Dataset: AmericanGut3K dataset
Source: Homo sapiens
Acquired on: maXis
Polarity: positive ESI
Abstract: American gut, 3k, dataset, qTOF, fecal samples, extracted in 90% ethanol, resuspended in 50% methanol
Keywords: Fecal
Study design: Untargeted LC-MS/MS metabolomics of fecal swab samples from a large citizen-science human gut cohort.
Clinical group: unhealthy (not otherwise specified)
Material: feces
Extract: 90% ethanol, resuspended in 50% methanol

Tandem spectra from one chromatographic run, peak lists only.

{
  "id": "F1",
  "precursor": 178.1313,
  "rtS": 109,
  "masses": [91.0515, 98.9707, 119.0504, 135.9433, 136.9295, 150.0128, 158.9696, 161.1731],
  "heights": [0.37, 0.18, 1.00, 0.33, 0.17, 0.48, 0.38, 0.19]
}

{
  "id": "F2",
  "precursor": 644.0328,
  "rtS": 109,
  "masses": [208.9637, 246.9177, 270.9048, 272.9685, 370.9908, 457.9850, 534.7605, 581.9969, 583.0839, 602.0366, 602.9662, 624.0044, 639.9747, 641.0218],
  "heights": [0.30, 0.34, 0.27, 0.30, 0.27, 0.30, 0.35, 0.24, 0.48, 0.67, 0.35, 0.35, 0.32, 1.00]
}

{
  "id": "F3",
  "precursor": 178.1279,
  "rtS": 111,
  "masses": [91.0526, 118.9933, 119.0489, 130.9575, 130.9937, 142.9792, 150.0118, 158.9646],
  "heights": [0.13, 0.10, 1.00, 0.18, 0.18, 0.20, 0.15, 0.20]
}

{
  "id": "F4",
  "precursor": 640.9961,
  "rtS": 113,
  "masses": [347.7706, 373.9736, 393.2940, 499.9049, 511.9829, 542.0021, 572.8894, 581.2354, 582.0232, 599.9664, 602.0275, 604.0280, 622.0520, 640.9981],
  "heights": [0.20, 0.20, 0.31, 0.27, 0.20, 0.22, 0.35, 0.23, 0.30, 0.20, 1.00, 0.21, 0.30, 0.66]
}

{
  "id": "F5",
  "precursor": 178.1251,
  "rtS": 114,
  "masses": [91.0518, 99.9863, 119.0480, 162.0703],
  "heights": [0.29, 0.16, 1.00, 0.15]
}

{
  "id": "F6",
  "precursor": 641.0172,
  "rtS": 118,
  "masses": [203.0303, 218.9156, 290.8835, 330.9505, 336.9557, 452.9791, 518.0041, 526.0195, 537.9888, 556.9153, 585.1057, 602.0182, 606.9576, 611.1919],
  "heights": [0.22, 0.18, 0.18, 0.18, 0.22, 0.18, 0.18, 0.21, 0.22, 0.22, 0.22, 1.00, 0.20, 0.19]
}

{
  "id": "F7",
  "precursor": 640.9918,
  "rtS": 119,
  "masses": [126.0468, 330.9588, 420.8903, 430.7642, 444.8790, 496.0029, 562.0040, 595.9531, 596.7373, 602.0317, 602.1191, 603.0171, 633.0975, 636.8365],
  "heights": [0.79, 0.61, 0.84, 0.66, 0.53, 0.68, 0.79, 0.50, 1.00, 0.82, 0.53, 0.97, 0.53, 0.50]
}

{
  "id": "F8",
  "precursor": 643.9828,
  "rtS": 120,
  "masses": [246.9152, 350.9842, 373.9622, 394.7671, 444.7294, 486.9195, 544.7053, 582.0250, 601.6921, 602.0224, 603.0297, 610.9901, 641.0021, 641.5015],
  "heights": [0.20, 0.23, 0.34, 0.20, 0.23, 0.29, 0.23, 0.46, 0.32, 0.54, 0.60, 0.28, 1.00, 0.32]
}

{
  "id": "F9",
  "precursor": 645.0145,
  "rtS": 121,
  "masses": [257.9429, 307.9917, 393.3023, 396.7476, 506.7795, 507.1541, 513.7778, 517.7023, 574.9096, 645.0078],
  "heights": [0.25, 0.52, 0.28, 0.28, 0.25, 0.25, 0.44, 0.24, 0.45, 1.00]
}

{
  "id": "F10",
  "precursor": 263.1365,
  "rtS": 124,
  "masses": [187.0742, 209.1187, 219.0923, 225.0223, 245.0838, 260.9492, 261.1310],
  "heights": [0.17, 0.29, 0.18, 0.20, 0.13, 0.10, 1.00]
}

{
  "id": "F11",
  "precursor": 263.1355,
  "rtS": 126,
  "masses": [154.8140, 191.1333, 212.9341, 247.1296, 261.1032, 261.1322, 263.1331],
  "heights": [0.10, 0.14, 0.11, 0.08, 0.11, 1.00, 0.37]
}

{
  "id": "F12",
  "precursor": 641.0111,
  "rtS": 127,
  "masses": [117.0717, 186.9673, 212.9153, 230.9684, 247.9385, 269.0316, 272.0317, 325.2133, 469.1916, 517.9976, 562.0136, 604.7933, 613.1946, 641.0032],
  "heights": [0.35, 0.33, 0.44, 0.32, 0.64, 0.32, 0.32, 0.32, 0.31, 0.35, 0.56, 0.29, 0.31, 1.00]
}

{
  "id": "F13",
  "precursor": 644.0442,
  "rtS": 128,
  "masses": [171.0621, 189.9609, 268.9239, 314.9843, 360.8523, 441.0024, 465.1786, 483.0089, 534.8518, 582.0110, 602.0200, 637.9751, 641.0157, 641.5021],
  "heights": [0.33, 0.33, 0.26, 0.35, 0.31, 0.25, 0.35, 0.27, 0.26, 0.27, 0.66, 0.27, 1.00, 0.34]
}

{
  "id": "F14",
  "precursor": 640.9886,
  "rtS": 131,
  "masses": [136.0020, 269.9425, 321.0167, 339.7536, 439.9807, 527.1736, 528.9261, 539.1372, 540.7416, 546.0765, 561.9987, 592.8521, 602.0225, 635.9810],
  "heights": [0.39, 0.45, 0.49, 0.73, 0.61, 0.43, 0.41, 0.49, 0.53, 0.51, 0.47, 0.41, 1.00, 0.47]
}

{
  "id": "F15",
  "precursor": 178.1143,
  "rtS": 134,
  "masses": [84.9604, 91.0541, 98.9828, 103.0727, 116.9859, 119.0471, 121.0445, 135.0035, 136.9287, 137.9615, 150.0146],
  "heights": [0.44, 0.58, 0.45, 0.39, 0.37, 1.00, 0.27, 0.23, 0.63, 0.34, 0.30]
}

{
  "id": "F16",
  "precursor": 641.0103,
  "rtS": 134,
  "masses": [145.0460, 164.9151, 278.2158, 295.0168, 357.9098, 375.3513, 379.0460, 392.9438, 407.6931, 472.0370, 597.1855, 597.9561, 602.0275, 641.0034],
  "heights": [0.35, 0.43, 0.33, 0.31, 0.33, 0.33, 0.30, 0.35, 0.31, 0.38, 0.38, 0.31, 1.00, 0.83]
}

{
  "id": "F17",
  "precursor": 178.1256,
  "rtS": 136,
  "masses": [79.0577, 91.0509, 119.0486, 131.0008, 135.9453, 178.1221],
  "heights": [0.07, 0.11, 0.15, 0.06, 0.06, 1.00]
}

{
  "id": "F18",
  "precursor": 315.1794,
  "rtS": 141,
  "masses": [87.0398, 89.0576, 103.0375, 131.0662, 133.0854, 177.1109, 209.1055, 212.8620, 251.1467, 255.9108, 274.8753, 290.9486, 297.1533, 298.1615],
  "heights": [0.10, 0.49, 0.51, 0.15, 0.34, 0.20, 0.14, 0.11, 0.33, 0.11, 0.10, 0.09, 1.00, 0.15]
}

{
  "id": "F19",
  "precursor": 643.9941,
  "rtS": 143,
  "masses": [327.9915, 417.0258, 426.7740, 432.0130, 437.9614, 446.9464, 465.4909, 494.9355, 501.9780, 602.0229, 603.0236, 641.0093, 641.5092, 642.0120],
  "heights": [0.21, 0.24, 0.26, 0.31, 0.24, 0.22, 0.20, 0.23, 0.21, 0.42, 0.32, 0.54, 1.00, 0.21]
}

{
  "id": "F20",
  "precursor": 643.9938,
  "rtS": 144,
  "masses": [138.9872, 265.9466, 321.3762, 333.9964, 409.2203, 455.9885, 545.2390, 562.0111, 571.0763, 571.2335, 602.0214, 641.0192, 641.5146, 642.2786],
  "heights": [0.35, 0.45, 0.39, 0.33, 0.34, 0.51, 0.35, 0.30, 0.31, 0.45, 0.41, 0.85, 1.00, 0.35]
}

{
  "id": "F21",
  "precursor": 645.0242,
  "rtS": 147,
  "masses": [168.0012, 171.1030, 193.0544, 200.9768, 232.9797, 269.9695, 331.0441, 468.8386, 500.9602, 541.6523, 548.9511, 597.9272, 602.0065, 608.0292],
  "heights": [0.52, 0.78, 0.70, 0.48, 0.50, 1.00, 0.74, 0.67, 0.50, 0.61, 0.54, 0.50, 0.52, 0.59]
}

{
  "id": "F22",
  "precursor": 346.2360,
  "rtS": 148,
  "masses": [89.0587, 131.0716, 133.0848, 134.0889, 177.1121, 178.1064, 239.1480, 327.2020, 328.2046, 329.1994, 344.2273],
  "heights": [0.34, 0.03, 0.60, 0.09, 0.12, 0.05, 0.03, 1.00, 0.28, 0.04, 0.07]
}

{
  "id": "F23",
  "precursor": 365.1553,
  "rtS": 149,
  "masses": [151.0999, 170.9816, 174.0727, 228.9607, 230.8703, 243.1271, 264.8703, 305.1571, 310.8835, 340.3407, 349.1845, 351.2758, 357.2253, 363.1613],
  "heights": [0.08, 0.06, 0.05, 0.06, 0.09, 0.05, 0.07, 0.11, 0.07, 0.05, 0.08, 0.05, 0.05, 1.00]
}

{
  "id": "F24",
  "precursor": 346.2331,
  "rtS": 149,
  "masses": [89.0591, 133.0845, 177.1096, 178.1171, 221.1330, 239.1485, 327.2007, 328.2048, 329.2052, 344.2289],
  "heights": [0.42, 0.45, 0.14, 0.04, 0.04, 0.04, 1.00, 0.20, 0.04, 0.08]
}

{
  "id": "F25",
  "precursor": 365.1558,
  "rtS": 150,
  "masses": [305.1536, 306.1620, 363.1631, 365.1528],
  "heights": [0.12, 0.06, 1.00, 0.40]
}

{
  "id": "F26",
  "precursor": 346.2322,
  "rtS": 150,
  "masses": [89.0584, 133.0847, 134.0855, 177.1119, 221.1350, 239.1513, 327.1996, 328.2051, 329.2000, 344.2295],
  "heights": [0.35, 0.34, 0.04, 0.16, 0.03, 0.04, 1.00, 0.31, 0.03, 0.06]
}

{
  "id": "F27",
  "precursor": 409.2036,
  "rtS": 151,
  "masses": [95.0868, 123.0456, 153.1216, 317.9211, 325.8751, 334.0323, 337.9713, 341.2487, 360.9690, 361.2758, 365.1536, 391.1941, 407.1935, 409.2029],
  "heights": [0.05, 0.07, 0.06, 0.04, 0.04, 0.05, 0.06, 0.05, 0.06, 0.05, 0.06, 0.10, 0.06, 1.00]
}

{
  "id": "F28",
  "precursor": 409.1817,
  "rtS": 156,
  "masses": [87.0406, 212.9458, 228.9022, 251.0814, 280.8638, 311.2911, 336.0884, 337.2124, 356.8406, 357.2458, 361.9962, 363.1596, 407.1901, 409.1851],
  "heights": [0.06, 0.10, 0.06, 0.18, 0.08, 0.13, 0.07, 0.07, 0.08, 0.10, 0.06, 0.10, 0.81, 1.00]
}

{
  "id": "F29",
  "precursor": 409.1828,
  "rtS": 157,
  "masses": [118.0887, 132.0588, 227.9209, 233.0732, 242.1194, 247.1793, 311.9377, 349.1852, 367.9781, 373.9830, 407.1882, 409.1836],
  "heights": [0.04, 0.04, 0.03, 0.03, 0.03, 0.04, 0.03, 0.08, 0.03, 0.03, 1.00, 0.93]
}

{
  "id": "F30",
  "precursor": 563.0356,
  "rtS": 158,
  "masses": [250.2667, 271.0229, 293.0136, 294.0131, 295.0143, 311.0288, 312.0241, 506.9294, 541.0243],
  "heights": [0.03, 0.04, 1.00, 0.15, 0.12, 0.06, 0.05, 0.03, 0.03]
}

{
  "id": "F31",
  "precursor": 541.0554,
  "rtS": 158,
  "masses": [156.0094, 157.0140, 158.0025, 271.0294, 272.0290, 273.0262],
  "heights": [0.52, 0.05, 0.04, 1.00, 0.15, 0.09]
}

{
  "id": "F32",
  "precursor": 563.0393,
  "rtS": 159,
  "masses": [271.0275, 272.0083, 293.0132, 294.0142, 295.0118, 311.0211, 363.0121],
  "heights": [0.06, 0.03, 1.00, 0.13, 0.12, 0.05, 0.03]
}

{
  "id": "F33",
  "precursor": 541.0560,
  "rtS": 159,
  "masses": [156.0111, 157.0176, 158.0088, 271.0307, 272.0332, 273.0270],
  "heights": [0.61, 0.04, 0.06, 1.00, 0.06, 0.13]
}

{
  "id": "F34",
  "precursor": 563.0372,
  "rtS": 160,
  "masses": [271.0297, 293.0124, 294.0123, 295.0123, 311.0240, 425.0218, 481.2573],
  "heights": [0.03, 1.00, 0.10, 0.10, 0.03, 0.03, 0.04]
}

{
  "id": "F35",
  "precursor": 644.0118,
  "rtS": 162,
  "masses": [265.0590, 271.0305, 285.9845, 301.1107, 313.9389, 344.9995, 376.9041, 395.1059, 408.9964, 433.9983, 602.0170, 629.5126, 641.0015, 644.0098],
  "heights": [0.09, 0.05, 0.06, 0.05, 0.05, 0.05, 0.06, 0.06, 0.05, 0.05, 0.13, 0.08, 0.18, 1.00]
}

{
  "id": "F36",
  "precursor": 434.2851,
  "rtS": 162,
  "masses": [89.0590, 133.0851, 177.1122, 221.1379, 371.2292, 415.2534, 416.2566, 417.2594, 432.2794],
  "heights": [0.38, 0.45, 0.18, 0.07, 0.04, 1.00, 0.20, 0.06, 0.34]
}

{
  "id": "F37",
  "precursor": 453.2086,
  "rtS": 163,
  "masses": [106.0495, 122.0198, 198.9726, 254.9138, 280.9492, 303.1585, 352.9482, 383.1345, 391.0225, 419.9952, 427.0126, 435.3289, 451.2191, 453.2096],
  "heights": [0.08, 0.08, 0.09, 0.09, 0.09, 0.10, 0.10, 0.11, 0.08, 0.08, 0.08, 0.08, 0.46, 1.00]
}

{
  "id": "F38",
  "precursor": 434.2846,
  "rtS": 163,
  "masses": [89.0588, 133.0853, 134.0891, 177.1113, 221.1369, 371.2298, 415.2532, 416.2578, 417.2604, 432.2799],
  "heights": [0.30, 0.32, 0.04, 0.20, 0.05, 0.03, 1.00, 0.27, 0.06, 0.32]
}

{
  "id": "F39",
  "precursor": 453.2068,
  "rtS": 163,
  "masses": [156.0345, 196.8892, 278.9099, 368.9814, 384.9399, 393.2048, 393.2480, 422.1327, 431.0168, 435.9438, 436.0796, 451.1672, 451.2129, 453.2126],
  "heights": [0.04, 0.06, 0.06, 0.04, 0.06, 0.10, 0.05, 0.06, 0.06, 0.05, 0.05, 0.06, 0.67, 1.00]
}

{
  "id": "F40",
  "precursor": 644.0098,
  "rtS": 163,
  "masses": [144.9534, 290.9432, 314.9937, 328.0119, 523.1993, 542.0059, 598.9030, 602.0281, 617.9667, 627.2910, 640.9991, 641.5023, 641.5927, 644.0110],
  "heights": [0.09, 0.09, 0.09, 0.10, 0.08, 0.08, 0.08, 0.25, 0.12, 0.13, 0.15, 0.13, 0.09, 1.00]
}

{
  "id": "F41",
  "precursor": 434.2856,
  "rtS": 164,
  "masses": [89.0593, 133.0856, 177.1116, 221.1358, 327.2009, 415.2538, 416.2572, 417.2604, 432.2792],
  "heights": [0.32, 0.37, 0.22, 0.08, 0.04, 1.00, 0.25, 0.06, 0.36]
}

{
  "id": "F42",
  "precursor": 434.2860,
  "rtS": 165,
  "masses": [89.0589, 90.0628, 107.0686, 133.0855, 177.1118, 221.1378, 265.1605, 283.1723, 371.2242, 415.2533, 416.2570, 432.2809],
  "heights": [0.41, 0.05, 0.03, 0.44, 0.27, 0.07, 0.04, 0.04, 0.07, 1.00, 0.23, 0.17]
}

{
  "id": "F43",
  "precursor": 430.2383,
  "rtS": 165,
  "masses": [89.0588, 103.0372, 133.0858, 147.0599, 163.0951, 177.1116, 178.1109, 221.1349, 265.1565, 283.1745, 415.2531, 416.2549],
  "heights": [0.27, 0.10, 0.43, 0.03, 0.03, 0.16, 0.04, 0.06, 0.04, 0.03, 1.00, 0.19]
}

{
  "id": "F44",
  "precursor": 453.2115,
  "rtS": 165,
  "masses": [393.2097, 451.2154, 453.2100],
  "heights": [0.10, 1.00, 0.11]
}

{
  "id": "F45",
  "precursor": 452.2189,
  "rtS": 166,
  "masses": [82.0321, 234.7373, 328.0852, 341.2312, 342.2427, 363.2087, 364.9905, 375.0125, 376.9729, 393.2100, 410.7476, 420.9836, 449.9876, 452.2184],
  "heights": [0.08, 0.07, 0.10, 0.08, 0.11, 0.12, 0.07, 0.11, 0.13, 0.76, 0.07, 0.08, 0.09, 1.00]
}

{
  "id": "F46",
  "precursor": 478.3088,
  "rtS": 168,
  "masses": [87.0426, 89.0590, 133.0844, 177.1116, 221.1360, 353.2122, 371.2152, 415.2550, 441.2690, 459.2792, 460.2853, 461.2960, 476.3085, 478.3155],
  "heights": [0.05, 0.42, 0.38, 0.28, 0.07, 0.03, 0.03, 0.04, 0.03, 1.00, 0.23, 0.06, 0.55, 0.10]
}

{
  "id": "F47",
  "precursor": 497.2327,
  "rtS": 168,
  "masses": [140.0204, 270.8805, 287.9171, 299.0207, 358.1108, 362.0692, 367.9638, 371.0613, 372.9893, 411.4665, 442.6838, 453.5089, 495.2414, 497.2360],
  "heights": [0.06, 0.04, 0.05, 0.12, 0.06, 0.06, 0.04, 0.07, 0.05, 0.04, 0.06, 0.05, 0.48, 1.00]
}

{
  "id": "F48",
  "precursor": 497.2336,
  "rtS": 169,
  "masses": [345.1621, 426.3287, 437.2299, 438.2479, 455.9011, 495.2390, 497.2369],
  "heights": [0.04, 0.03, 0.10, 0.03, 0.03, 1.00, 0.56]
}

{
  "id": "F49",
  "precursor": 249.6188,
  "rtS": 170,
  "masses": [85.0635, 125.0868, 127.9803, 145.0154, 161.0676, 174.0761, 189.0390, 205.0425, 205.0897, 207.0300, 207.0522, 225.0625, 227.1040, 233.0776],
  "heights": [0.26, 0.27, 0.34, 0.18, 0.50, 0.23, 0.54, 0.40, 1.00, 0.17, 0.93, 0.15, 0.41, 0.31]
}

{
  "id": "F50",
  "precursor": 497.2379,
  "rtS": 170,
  "masses": [438.2437, 495.2406, 497.2406],
  "heights": [0.04, 1.00, 0.18]
}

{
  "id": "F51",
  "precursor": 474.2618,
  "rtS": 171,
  "masses": [87.0421, 89.0586, 103.0405, 133.0852, 147.0620, 177.1125, 191.0926, 221.1391, 265.1642, 283.1756, 309.1950, 413.2857, 459.2802, 460.2753],
  "heights": [0.04, 0.31, 0.08, 0.43, 0.04, 0.07, 0.03, 0.10, 0.05, 0.07, 0.03, 0.03, 1.00, 0.11]
}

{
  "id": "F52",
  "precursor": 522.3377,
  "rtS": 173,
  "masses": [89.0589, 133.0856, 134.0891, 177.1119, 221.1379, 265.1596, 371.2207, 415.2585, 459.2789, 503.3049, 504.3086, 505.3142, 520.3330, 522.3328],
  "heights": [0.40, 0.46, 0.03, 0.21, 0.07, 0.05, 0.03, 0.04, 0.03, 1.00, 0.20, 0.10, 0.74, 0.03]
}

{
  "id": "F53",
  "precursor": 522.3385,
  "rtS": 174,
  "masses": [87.0422, 89.0589, 133.0856, 134.0888, 175.0966, 177.1106, 221.1371, 265.1605, 309.1900, 503.3054, 504.3105, 505.3152, 520.3336, 522.3318],
  "heights": [0.04, 0.52, 0.50, 0.06, 0.03, 0.12, 0.10, 0.04, 0.07, 1.00, 0.26, 0.07, 0.92, 0.05]
}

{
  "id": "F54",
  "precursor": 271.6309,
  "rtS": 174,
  "masses": [108.0450, 153.0625, 156.0075, 161.0652, 162.8650, 180.0753, 183.0776, 189.0405, 205.0762, 205.0951, 213.0240, 227.1061, 234.0580, 249.1139],
  "heights": [0.37, 0.27, 0.27, 0.51, 0.29, 0.44, 0.91, 1.00, 0.44, 0.85, 0.29, 0.39, 0.35, 0.63]
}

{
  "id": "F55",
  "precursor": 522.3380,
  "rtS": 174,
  "masses": [89.0593, 131.0701, 133.0853, 177.1106, 221.1380, 283.1746, 503.3048, 504.3094, 505.3120, 520.3325, 522.3386],
  "heights": [0.45, 0.04, 0.45, 0.19, 0.05, 0.03, 1.00, 0.25, 0.05, 0.90, 0.05]
}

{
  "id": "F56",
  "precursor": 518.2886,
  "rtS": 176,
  "masses": [89.0593, 131.0716, 133.0854, 177.1118, 221.1412, 283.1740, 353.2213, 503.3064, 504.3116],
  "heights": [0.32, 0.08, 0.33, 0.21, 0.07, 0.03, 0.04, 1.00, 0.14]
}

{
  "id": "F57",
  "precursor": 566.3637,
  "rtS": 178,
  "masses": [87.0441, 89.0590, 133.0851, 134.0888, 177.1111, 221.1366, 265.1652, 503.3025, 547.3307, 548.3374, 549.3381, 564.3578, 566.3593],
  "heights": [0.04, 0.31, 0.33, 0.03, 0.12, 0.04, 0.03, 0.03, 0.63, 0.16, 0.04, 1.00, 0.07]
}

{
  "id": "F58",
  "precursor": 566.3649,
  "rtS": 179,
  "masses": [89.0591, 133.0846, 177.1120, 221.1401, 547.3322, 548.3326, 549.3322, 564.3589, 566.3666],
  "heights": [0.27, 0.29, 0.16, 0.04, 0.65, 0.13, 0.04, 1.00, 0.08]
}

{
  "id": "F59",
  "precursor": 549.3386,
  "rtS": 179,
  "masses": [87.0427, 89.0587, 131.0696, 133.0855, 134.0881, 177.1110, 178.1153, 221.1390, 265.1641, 309.1873, 459.2850, 503.3112, 547.3315, 549.3432],
  "heights": [0.15, 1.00, 0.07, 0.79, 0.12, 0.43, 0.05, 0.14, 0.09, 0.08, 0.06, 0.07, 0.92, 0.07]
}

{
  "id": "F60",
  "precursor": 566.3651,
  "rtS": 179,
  "masses": [89.0591, 133.0852, 177.1119, 221.1381, 309.1910, 547.3324, 548.3356, 549.3387, 564.3591, 566.3640],
  "heights": [0.27, 0.32, 0.13, 0.04, 0.03, 0.75, 0.16, 0.04, 1.00, 0.07]
}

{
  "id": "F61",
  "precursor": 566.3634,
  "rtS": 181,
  "masses": [89.0584, 131.0686, 133.0854, 177.1131, 221.1371, 283.1784, 293.6908, 309.1935, 529.0043, 547.3312, 548.3323, 564.3607, 564.6986, 566.3619],
  "heights": [0.48, 0.04, 0.65, 0.13, 0.04, 0.05, 0.03, 0.04, 0.04, 0.77, 0.13, 1.00, 0.03, 0.06]
}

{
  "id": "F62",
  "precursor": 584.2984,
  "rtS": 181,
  "masses": [191.9619, 329.9862, 341.2317, 375.0493, 394.1916, 433.1777, 498.5269, 525.2905, 558.0110, 562.4058, 562.7088, 566.7477, 581.9749, 584.2978],
  "heights": [0.17, 0.17, 0.14, 0.13, 0.25, 0.13, 0.13, 0.58, 0.29, 0.16, 0.17, 0.14, 0.19, 1.00]
}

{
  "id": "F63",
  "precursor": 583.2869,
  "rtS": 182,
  "masses": [217.1695, 273.8976, 309.0782, 351.9610, 464.1659, 474.9910, 487.9259, 501.0199, 525.2903, 526.2947, 530.7568, 558.0151, 580.3472, 581.3568],
  "heights": [0.25, 0.29, 0.27, 0.24, 0.24, 0.23, 0.29, 0.21, 0.97, 0.37, 0.22, 1.00, 0.34, 0.23]
}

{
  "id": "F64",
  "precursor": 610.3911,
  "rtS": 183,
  "masses": [89.0595, 133.0851, 177.1110, 591.3589, 592.3654, 593.3671, 608.3843, 610.3893],
  "heights": [0.27, 0.26, 0.12, 0.45, 0.15, 0.05, 1.00, 0.06]
}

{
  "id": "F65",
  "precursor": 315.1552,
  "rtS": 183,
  "masses": [87.0424, 89.0584, 123.0827, 133.0824, 144.0796, 145.0149, 161.0641, 207.0520, 208.0510, 227.1085, 251.0816, 293.1417, 304.9974, 315.1564],
  "heights": [0.12, 0.21, 0.07, 0.13, 0.08, 0.14, 0.12, 0.09, 0.08, 0.08, 0.15, 0.19, 0.08, 1.00]
}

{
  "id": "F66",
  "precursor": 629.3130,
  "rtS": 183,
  "masses": [210.8614, 248.8440, 256.8729, 263.0471, 287.0213, 391.1855, 444.8662, 486.2702, 502.5260, 554.7293, 595.1199, 619.7498, 627.3144, 629.3167],
  "heights": [0.06, 0.08, 0.06, 0.06, 0.06, 0.06, 0.07, 0.07, 0.08, 0.06, 0.07, 0.06, 0.42, 1.00]
}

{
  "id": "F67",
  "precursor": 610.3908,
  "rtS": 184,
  "masses": [89.0591, 133.0855, 177.1120, 591.3592, 592.3640, 593.3670, 608.3865, 610.3910],
  "heights": [0.21, 0.22, 0.12, 0.44, 0.12, 0.03, 1.00, 0.08]
}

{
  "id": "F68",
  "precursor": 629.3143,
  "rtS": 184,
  "masses": [188.9516, 260.8717, 283.2680, 305.0325, 310.8943, 316.1656, 502.9539, 539.2723, 569.3143, 585.8021, 595.1088, 627.0588, 627.3198, 629.3217],
  "heights": [0.05, 0.06, 0.06, 0.05, 0.05, 0.05, 0.07, 0.05, 0.14, 0.05, 0.06, 0.07, 0.98, 1.00]
}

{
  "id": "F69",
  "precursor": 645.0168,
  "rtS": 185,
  "masses": [173.0801, 226.9787, 257.0019, 280.0000, 316.9858, 320.9028, 345.9270, 469.7768, 509.2307, 587.7275, 591.5401, 613.2971, 641.9852, 643.3052],
  "heights": [0.57, 0.55, 0.60, 0.62, 0.55, 0.71, 0.60, 0.71, 0.57, 0.64, 0.55, 0.52, 0.57, 1.00]
}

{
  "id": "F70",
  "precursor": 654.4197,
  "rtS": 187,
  "masses": [87.0409, 89.0597, 90.0646, 131.0753, 133.0853, 134.0898, 177.1083, 219.1199, 635.3859, 636.3915, 637.3887, 652.4100, 654.4182],
  "heights": [0.07, 0.35, 0.04, 0.05, 0.36, 0.04, 0.07, 0.03, 0.34, 0.08, 0.04, 1.00, 0.06]
}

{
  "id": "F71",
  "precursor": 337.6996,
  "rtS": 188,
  "masses": [89.0576, 133.0854, 134.0897, 144.0750, 166.0892, 177.1127, 188.1051, 196.0947, 210.1163, 218.0930, 262.1247, 295.1401, 315.1590, 329.1912],
  "heights": [1.00, 0.39, 0.11, 0.57, 0.80, 0.27, 0.39, 0.15, 0.22, 0.14, 0.13, 0.11, 0.25, 0.47]
}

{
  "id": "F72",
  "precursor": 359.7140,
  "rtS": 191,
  "masses": [89.0591, 133.0867, 144.0777, 155.1002, 166.0887, 177.1107, 188.1049, 207.0500, 210.1194, 228.0966, 232.1335, 284.0921, 351.1956, 351.6982],
  "heights": [1.00, 0.27, 0.19, 0.09, 0.16, 0.18, 0.34, 0.15, 0.39, 0.11, 0.21, 0.08, 0.32, 0.08]
}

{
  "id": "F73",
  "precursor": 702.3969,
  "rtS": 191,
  "masses": [193.1964, 303.1364, 331.2130, 367.0285, 372.9888, 401.0534, 491.5551, 563.1570, 592.9913, 603.2073, 645.0063, 665.1841, 699.9420, 702.3959],
  "heights": [0.05, 0.04, 0.05, 0.04, 0.04, 0.05, 0.05, 0.04, 0.05, 0.04, 0.05, 0.04, 0.04, 1.00]
}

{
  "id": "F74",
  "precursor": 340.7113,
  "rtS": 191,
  "masses": [80.0527, 87.0418, 89.0593, 90.0626, 124.0799, 131.0612, 133.0846, 151.0954, 155.0969, 164.1045, 177.1126, 200.1250, 266.1602, 328.2124],
  "heights": [0.11, 0.09, 1.00, 0.06, 0.25, 0.07, 0.29, 0.06, 0.13, 0.07, 0.21, 0.07, 0.06, 0.08]
}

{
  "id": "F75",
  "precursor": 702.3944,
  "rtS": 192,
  "masses": [89.0579, 356.1240, 414.4282, 482.2932, 557.1320, 591.7653, 644.0029, 656.7689, 670.9768, 698.4092, 699.3624, 699.4476, 700.4011, 702.3996],
  "heights": [0.04, 0.03, 0.05, 0.05, 0.04, 0.03, 0.12, 0.04, 0.03, 0.04, 0.05, 0.03, 0.04, 1.00]
}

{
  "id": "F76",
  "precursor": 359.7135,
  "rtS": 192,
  "masses": [89.0580, 133.0810, 144.0759, 155.0926, 166.0902, 177.1087, 188.1042, 199.1286, 210.1209, 221.1329, 284.1396, 348.0016, 351.1971, 351.7012],
  "heights": [0.94, 0.37, 1.00, 0.17, 0.63, 0.49, 0.65, 0.18, 0.45, 0.16, 0.15, 0.15, 0.59, 0.17]
}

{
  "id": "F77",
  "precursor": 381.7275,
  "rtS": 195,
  "masses": [89.0593, 133.0822, 144.0749, 145.0825, 166.0904, 177.1112, 188.1024, 199.1249, 210.1171, 254.1410, 283.1825, 362.2232, 373.2109, 373.7254],
  "heights": [1.00, 0.52, 0.61, 0.17, 0.56, 0.44, 0.38, 0.17, 0.18, 0.20, 0.19, 0.25, 0.72, 0.25]
}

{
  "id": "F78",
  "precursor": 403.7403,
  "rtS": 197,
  "masses": [89.0606, 131.0683, 133.0837, 166.0873, 177.1111, 188.1017, 199.1230, 210.1131, 232.1268, 254.1400, 384.2340, 395.2271, 395.7267, 402.1827],
  "heights": [0.46, 0.17, 1.00, 0.23, 0.63, 0.35, 0.18, 0.21, 0.29, 0.28, 0.22, 0.44, 0.28, 0.17]
}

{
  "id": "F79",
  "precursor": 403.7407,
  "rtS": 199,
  "masses": [89.0583, 133.0839, 134.0914, 144.0755, 166.0858, 177.1121, 188.1027, 210.1180, 221.1385, 232.1281, 254.1414, 384.2430, 392.7535, 395.2277],
  "heights": [1.00, 0.76, 0.18, 0.32, 0.51, 0.97, 0.21, 0.28, 0.64, 0.25, 0.27, 0.40, 0.18, 0.48]
}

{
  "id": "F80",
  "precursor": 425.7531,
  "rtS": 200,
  "masses": [89.0590, 133.0857, 146.0927, 166.0901, 177.1094, 188.1039, 195.1207, 210.1168, 221.1409, 232.1283, 406.2409, 406.7573, 407.2566, 417.2403],
  "heights": [0.70, 1.00, 0.17, 0.31, 0.29, 0.20, 0.22, 0.32, 0.30, 0.78, 0.29, 0.24, 0.28, 0.73]
}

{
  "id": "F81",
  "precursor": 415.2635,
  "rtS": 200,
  "masses": [89.0602, 124.0814, 133.0838, 134.0918, 144.0769, 155.1006, 177.1098, 188.1049, 199.0551, 199.1241, 221.1373, 285.1476, 406.2513, 413.2109],
  "heights": [1.00, 0.17, 0.79, 0.13, 0.12, 0.14, 0.81, 0.18, 0.11, 0.21, 0.40, 0.11, 0.21, 0.20]
}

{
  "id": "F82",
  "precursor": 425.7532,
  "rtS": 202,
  "masses": [89.0592, 90.0624, 133.0857, 144.0763, 155.0990, 166.0895, 177.1120, 188.1032, 210.1175, 221.1390, 254.1416, 414.7655, 417.2435, 417.7357],
  "heights": [0.53, 0.22, 1.00, 0.19, 0.22, 0.42, 0.37, 0.29, 0.34, 0.17, 0.15, 0.19, 0.26, 0.21]
}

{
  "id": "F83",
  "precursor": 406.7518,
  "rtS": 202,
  "masses": [80.0529, 87.0467, 89.0598, 124.0802, 133.0853, 146.0909, 155.0990, 168.1102, 177.1104, 184.9404, 188.1035, 199.1176, 199.1368, 221.1373],
  "heights": [0.17, 0.19, 1.00, 0.16, 0.28, 0.09, 0.29, 0.22, 0.37, 0.12, 0.09, 0.11, 0.13, 0.13]
}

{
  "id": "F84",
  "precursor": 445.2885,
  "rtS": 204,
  "masses": [89.0607, 133.0841, 155.0981, 166.0889, 177.1107, 199.1242, 210.1144, 221.1298, 232.1298, 265.1645, 276.1565, 428.2644, 436.7772, 439.2496],
  "heights": [0.51, 1.00, 0.29, 0.28, 0.59, 0.22, 0.20, 0.22, 0.29, 0.15, 0.18, 0.27, 0.42, 0.24]
}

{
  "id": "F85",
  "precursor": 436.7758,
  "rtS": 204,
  "masses": [80.0530, 89.0595, 90.0614, 102.0664, 124.0794, 133.0851, 144.0750, 155.1014, 177.1105, 199.1278, 210.1116, 221.1387, 428.2613, 428.7665],
  "heights": [0.19, 1.00, 0.22, 0.24, 0.25, 0.98, 0.18, 0.27, 0.85, 0.31, 0.15, 0.27, 0.21, 0.16]
}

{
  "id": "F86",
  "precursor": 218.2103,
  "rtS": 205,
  "masses": [180.9231, 186.9292, 200.1961, 201.2043, 218.2090],
  "heights": [0.03, 0.02, 0.12, 0.02, 1.00]
}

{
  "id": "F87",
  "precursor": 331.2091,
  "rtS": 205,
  "masses": [108.0483, 137.0065, 163.0379, 171.8881, 233.2212, 237.9217, 288.9705, 329.1927, 331.2087],
  "heights": [0.02, 0.02, 0.03, 0.02, 0.01, 0.03, 0.02, 0.17, 1.00]
}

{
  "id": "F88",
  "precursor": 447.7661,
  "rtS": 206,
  "masses": [80.0539, 89.0611, 124.0781, 133.0855, 175.0932, 177.1105, 188.1010, 199.1253, 210.1143, 221.1361, 243.1483, 428.2683, 439.2520, 439.7589],
  "heights": [0.19, 0.58, 0.16, 1.00, 0.11, 0.32, 0.17, 0.22, 0.12, 0.17, 0.13, 0.10, 0.19, 0.13]
}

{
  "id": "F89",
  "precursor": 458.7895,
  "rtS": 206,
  "masses": [87.0454, 89.0581, 124.0785, 131.0687, 133.0853, 155.0990, 166.0887, 175.0918, 177.1117, 199.1255, 210.1173, 221.1350, 265.1602, 450.2735],
  "heights": [0.08, 0.70, 0.08, 0.09, 1.00, 0.08, 0.10, 0.07, 0.41, 0.08, 0.11, 0.26, 0.17, 0.22]
}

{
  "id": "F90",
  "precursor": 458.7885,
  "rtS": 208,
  "masses": [87.0435, 89.0581, 102.0675, 131.0737, 133.0852, 155.0959, 177.1125, 199.1220, 221.1400, 235.0819, 243.1526, 265.1625, 283.1743, 435.0067],
  "heights": [0.15, 0.59, 0.14, 0.16, 0.86, 0.20, 1.00, 0.22, 0.33, 0.12, 0.15, 0.25, 0.13, 0.17]
}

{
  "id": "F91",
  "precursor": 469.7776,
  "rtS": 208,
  "masses": [89.0590, 102.0684, 133.0846, 144.0736, 166.0883, 177.1103, 199.1247, 221.1268, 254.1432, 450.2846, 458.7908, 459.3061, 461.2684, 462.2626],
  "heights": [1.00, 0.15, 0.97, 0.15, 0.15, 0.39, 0.28, 0.15, 0.15, 0.15, 0.35, 0.17, 0.47, 0.16]
}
